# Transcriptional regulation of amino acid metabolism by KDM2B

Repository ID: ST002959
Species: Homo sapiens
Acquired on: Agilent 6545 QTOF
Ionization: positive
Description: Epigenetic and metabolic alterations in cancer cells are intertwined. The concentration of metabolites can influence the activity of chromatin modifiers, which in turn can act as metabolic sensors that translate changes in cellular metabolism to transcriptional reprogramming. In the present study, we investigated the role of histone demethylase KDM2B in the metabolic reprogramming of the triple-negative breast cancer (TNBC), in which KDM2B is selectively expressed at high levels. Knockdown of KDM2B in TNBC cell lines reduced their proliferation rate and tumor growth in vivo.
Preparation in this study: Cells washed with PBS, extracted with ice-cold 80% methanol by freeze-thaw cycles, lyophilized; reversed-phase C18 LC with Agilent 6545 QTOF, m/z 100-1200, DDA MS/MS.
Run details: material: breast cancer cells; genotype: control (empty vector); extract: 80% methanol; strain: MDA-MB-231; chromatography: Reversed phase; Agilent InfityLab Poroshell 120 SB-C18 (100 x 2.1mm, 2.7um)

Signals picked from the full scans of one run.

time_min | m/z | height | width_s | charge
2.55 | 176.0372 | 1.6e6 | 6 | 1
2.55 | 157.0970 | 1.2e6 | 7 | -
2.55 | 125.0709 | 9.7e5 | 8 | -
2.55 | 120.9808 | 4.4e5 | 96 | -
2.55 | 242.0630 | 3.6e5 | 4 | 1
2.55 | 265.1387 | 3.6e5 | 3 | 1
2.55 | 254.1015 | 3.1e5 | 5 | -
2.55 | 136.9528 | 2.5e5 | 51 | -
2.55 | 464.3733 | 2.2e5 | 6 | 1
2.55 | 161.9810 | 1.8e5 | 8 | -
2.57 | 173.0286 | 3.4e5 | 6 | -
2.57 | 108.0445 | 1.7e5 | 20 | -
2.57 | 106.0500 | 1.6e5 | 165 | -
2.58 | 247.1282 | 2.3e5 | 4 | -
2.59 | 192.0861 | 1.1e6 | 5 | -
2.59 | 202.0707 | 5.7e5 | 6 | -
2.59 | 351.1750 | 3.7e5 | 3 | -
2.59 | 295.0950 | 1.9e5 | 8 | -
2.59 | 210.1959 | 1.8e5 | 6 | -
2.60 | 281.0794 | 2.2e5 | 5 | -
2.60 | 455.0886 | 1.6e5 | 6 | -
2.61 | 323.1802 | 3.4e5 | 3 | -
2.61 | 253.1175 | 3.2e5 | 5 | -
2.61 | 435.2079 | 3.2e5 | 5 | 1
2.61 | 91.0393 | 1.8e5 | 8 | -
2.62 | 232.0262 | 5.2e5 | 7 | -
2.62 | 333.1644 | 4.5e5 | 5 | -
2.62 | 291.1182 | 3.9e5 | 6 | 1
2.62 | 487.1155 | 3.1e5 | 5 | -
2.62 | 97.7312 | 2.5e5 | 3 | -
2.62 | 177.1596 | 2.5e5 | 8 | -
2.62 | 310.0443 | 2.0e5 | 6 | -
2.62 | 347.1482 | 2.0e5 | 6 | -
2.62 | 353.0917 | 2.0e5 | 4 | -
2.62 | 578.4398 | 1.6e5 | 7 | 1
2.64 | 362.1131 | 4.6e5 | 6 | -
2.64 | 447.2017 | 3.3e5 | 4 | -
2.64 | 277.0238 | 2.6e5 | 8 | -
2.64 | 578.2965 | 2.6e5 | 3 | -
2.64 | 432.2373 | 2.1e5 | 5 | -
2.64 | 363.1200 | 2.0e5 | 6 | -
2.64 | 162.9685 | 2.0e5 | 61 | -
2.64 | 448.2078 | 1.8e5 | 4 | -
2.64 | 234.0266 | 1.6e5 | 4 | -
2.64 | 692.0076 | 1.6e5 | 6 | -
2.65 | 285.1781 | 3.9e5 | 5 | -
2.65 | 639.0970 | 2.4e5 | 6 | 1
2.65 | 162.1120 | 2.1e5 | 4 | -
2.66 | 508.1704 | 5.1e5 | 4 | 1
2.66 | 216.0538 | 2.7e5 | 7 | -
2.67 | 267.1005 | 2.2e5 | 6 | -
2.69 | 292.1017 | 4.6e5 | 6 | -
2.69 | 366.1326 | 2.5e5 | 5 | -
2.69 | 113.0346 | 1.9e5 | 8 | -
2.70 | 173.0286 | 3.4e5 | 5 | -
2.72 | 254.1016 | 8.5e5 | 5 | 1
2.72 | 177.9555 | 3.6e5 | 88 | -
2.73 | 341.1384 | 2.2e5 | 5 | -
2.73 | 364.1166 | 1.8e5 | 8 | -
2.74 | 314.0909 | 4.5e5 | 6 | 1
2.74 | 114.0663 | 3.1e5 | 6 | -
2.76 | 759.2170 | 1.1e6 | 4 | 1
2.76 | 361.0021 | 2.1e5 | 6 | -
2.76 | 433.0227 | 2.0e5 | 6 | -
2.78 | 319.1132 | 6.0e5 | 6 | -
2.78 | 343.0934 | 4.3e5 | 5 | 2
2.78 | 279.1003 | 1.9e5 | 4 | 1
2.79 | 102.9705 | 5.3e5 | 129 | -
2.79 | 204.1225 | 4.3e5 | 5 | 1
2.79 | 172.9766 | 3.0e5 | 4 | -
2.79 | 320.1504 | 1.6e5 | 6 | -
2.80 | 288.0646 | 3.1e5 | 4 | -
2.81 | 104.1072 | 4.1e5 | 74 | -
2.81 | 481.1059 | 3.4e5 | 6 | 1
2.81 | 114.0550 | 3.1e5 | 27 | -
2.82 | 248.1599 | 1.9e5 | 4 | -
2.82 | 237.9948 | 1.8e5 | 6 | -
2.84 | 223.9793 | 7.9e5 | 6 | -
2.84 | 107.0525 | 5.9e5 | 7 | -
2.84 | 159.9689 | 1.9e5 | 114 | -
2.85 | 261.1443 | 9.5e5 | 4 | 1
2.85 | 150.9686 | 9.1e5 | 115 | -
2.86 | 136.9892 | 3.1e5 | 18 | -
2.87 | 186.0757 | 4.3e5 | 6 | -
2.87 | 191.9716 | 2.9e5 | 98 | -
2.87 | 235.6334 | 2.7e5 | 9 | 2
2.87 | 231.1335 | 1.9e5 | 4 | -
2.88 | 167.9713 | 3.8e5 | 67 | -
2.88 | 237.0865 | 2.0e5 | 4 | -
2.91 | 86.0605 | 1.6e6 | 6 | -
2.91 | 146.0809 | 1.6e6 | 6 | -
2.91 | 191.1388 | 3.8e5 | 3 | -
2.92 | 160.0754 | 8.0e5 | 4 | -
2.92 | 149.9608 | 7.5e5 | 88 | -
2.92 | 362.0847 | 5.4e5 | 4 | 1
2.92 | 177.1018 | 5.3e5 | 4 | -
2.92 | 158.0962 | 1.9e5 | 32 | -
2.93 | 508.1700 | 3.5e5 | 5 | -
2.93 | 161.9810 | 2.5e5 | 21 | -
2.93 | 445.1817 | 1.8e5 | 4 | 1
2.94 | 203.1387 | 1.2e6 | 4 | -
2.94 | 221.0914 | 6.5e5 | 5 | 1
2.94 | 119.0856 | 4.1e5 | 547 | -
2.94 | 209.1258 | 3.0e5 | 4 | 2
2.96 | 152.0565 | 1.5e6 | 4 | -
2.96 | 291.0697 | 1.2e6 | 6 | 1
2.96 | 276.1434 | 6.5e5 | 9 | -
2.96 | 552.1787 | 3.8e5 | 4 | 1
2.96 | 559.1501 | 3.7e5 | 4 | 1
2.96 | 313.0940 | 2.4e5 | 5 | -
2.96 | 400.0301 | 1.9e5 | 5 | 1
2.96 | 307.0434 | 1.7e5 | 4 | -
2.96 | 369.0115 | 1.6e5 | 4 | 1
2.97 | 340.1411 | 1.6e5 | 6 | 1
2.98 | 333.5694 | 7.8e5 | 5 | 2
2.98 | 194.1170 | 3.9e5 | 23 | -
2.98 | 131.0701 | 2.0e5 | 10 | -
2.99 | 193.9869 | 2.5e5 | 25 | -
3.01 | 335.0958 | 1.0e6 | 6 | 2
3.01 | 669.1845 | 3.8e5 | 6 | 1
3.03 | 509.1546 | 2.7e5 | 6 | 1
3.03 | 316.1494 | 2.2e5 | 9 | -
3.04 | 251.0690 | 5.2e5 | 5 | 1
3.04 | 337.0803 | 3.9e5 | 4 | 1
3.04 | 296.1270 | 2.0e5 | 4 | 1
3.04 | 307.0829 | 1.9e5 | 4 | -
3.05 | 104.9636 | 6.1e5 | 180 | -
3.05 | 90.9481 | 2.3e5 | 41 | -
3.08 | 176.0915 | 3.1e5 | 5 | -
3.10 | 221.1490 | 1.1e6 | 5 | 1
3.10 | 144.0653 | 7.4e5 | 7 | -
3.10 | 162.0582 | 5.3e5 | 8 | -
3.10 | 90.0917 | 3.2e5 | 14 | -
3.10 | 158.0810 | 2.0e5 | 9 | -
3.11 | 189.1229 | 4.9e5 | 5 | -
3.11 | 375.1134 | 4.2e5 | 4 | 1
3.11 | 86.0969 | 4.1e5 | 8 | -
3.11 | 216.0299 | 3.6e5 | 5 | -
3.11 | 209.9817 | 1.7e5 | 124 | -
3.11 | 148.0425 | 1.6e5 | 3 | -
3.12 | 239.1053 | 4.5e5 | 4 | 1
3.12 | 330.0592 | 4.3e5 | 4 | -
3.12 | 542.1636 | 4.1e5 | 4 | 1
3.12 | 247.1280 | 3.2e5 | 4 | -
3.12 | 384.0825 | 2.3e5 | 4 | -
3.12 | 407.1581 | 1.7e5 | 4 | 1
3.14 | 128.0705 | 3.5e5 | 4 | -
3.14 | 269.1121 | 2.8e5 | 3 | -
3.14 | 297.1107 | 2.4e5 | 5 | -
3.16 | 188.1276 | 5.1e5 | 6 | -
3.17 | 204.1225 | 2.6e5 | 4 | -
3.17 | 224.0580 | 1.9e5 | 3 | -
3.18 | 181.9869 | 1.3e6 | 85 | -
3.18 | 430.2282 | 2.0e5 | 4 | 1
3.20 | 152.0702 | 2.8e5 | 10 | -
3.20 | 187.0077 | 2.4e5 | 142 | -
3.21 | 244.6448 | 2.2e5 | 5 | 2
3.21 | 164.0916 | 1.8e5 | 6 | -
3.22 | 101.0600 | 3.0e5 | 150 | -
3.22 | 161.9810 | 2.4e5 | 17 | -
3.23 | 90.0554 | 3.0e5 | 9 | -
3.23 | 193.9868 | 2.3e5 | 29 | -
3.23 | 373.2068 | 2.2e5 | 5 | 1
3.24 | 253.1180 | 3.7e5 | 5 | 1
3.24 | 311.1263 | 3.6e5 | 6 | 1
3.27 | 204.0864 | 1.1e6 | 4 | -
3.27 | 144.0653 | 7.9e5 | 5 | -
3.27 | 136.9892 | 4.4e5 | 14 | -
3.27 | 666.1329 | 3.3e5 | 6 | 1
3.27 | 249.1436 | 2.7e5 | 4 | 1
3.28 | 270.1441 | 1.7e5 | 23 | -
3.29 | 240.0938 | 1.3e6 | 4 | 2
3.29 | 479.1805 | 9.6e5 | 4 | 1
3.29 | 328.1500 | 1.9e5 | 24 | -
3.31 | 499.1170 | 4.2e5 | 5 | 1
3.33 | 200.0915 | 4.6e5 | 4 | 1
3.33 | 263.1593 | 3.8e5 | 4 | -
3.33 | 218.1018 | 2.9e5 | 4 | -
3.33 | 278.6123 | 2.2e5 | 4 | -
3.34 | 189.1230 | 1.3e6 | 5 | 1
3.34 | 509.1547 | 1.7e5 | 4 | 1
3.35 | 310.1391 | 1.4e6 | 4 | 1
3.37 | 487.6301 | 3.2e5 | 4 | 2
3.37 | 247.1283 | 2.3e5 | 5 | -
3.38 | 202.0705 | 4.7e5 | 4 | 1
3.38 | 156.0651 | 2.6e5 | 4 | -
3.40 | 151.0963 | 1.3e6 | 4 | -
3.40 | 168.1228 | 7.1e5 | 4 | -
3.40 | 196.1541 | 6.0e5 | 4 | -
3.40 | 188.1277 | 5.1e5 | 5 | -
3.40 | 85.0652 | 2.0e5 | 4 | -
3.41 | 215.0477 | 4.6e5 | 4 | -
3.43 | 253.1178 | 4.7e5 | 4 | 1
3.45 | 240.0937 | 1.0e6 | 4 | 2
3.45 | 479.1806 | 8.9e5 | 4 | 1
3.46 | 297.1072 | 8.3e5 | 4 | 1
3.46 | 222.0424 | 1.9e5 | 4 | -
3.49 | 204.1226 | 1.1e6 | 4 | 1
3.49 | 395.1592 | 1.6e5 | 5 | 1
3.50 | 180.0687 | 1.5e6 | 4 | -
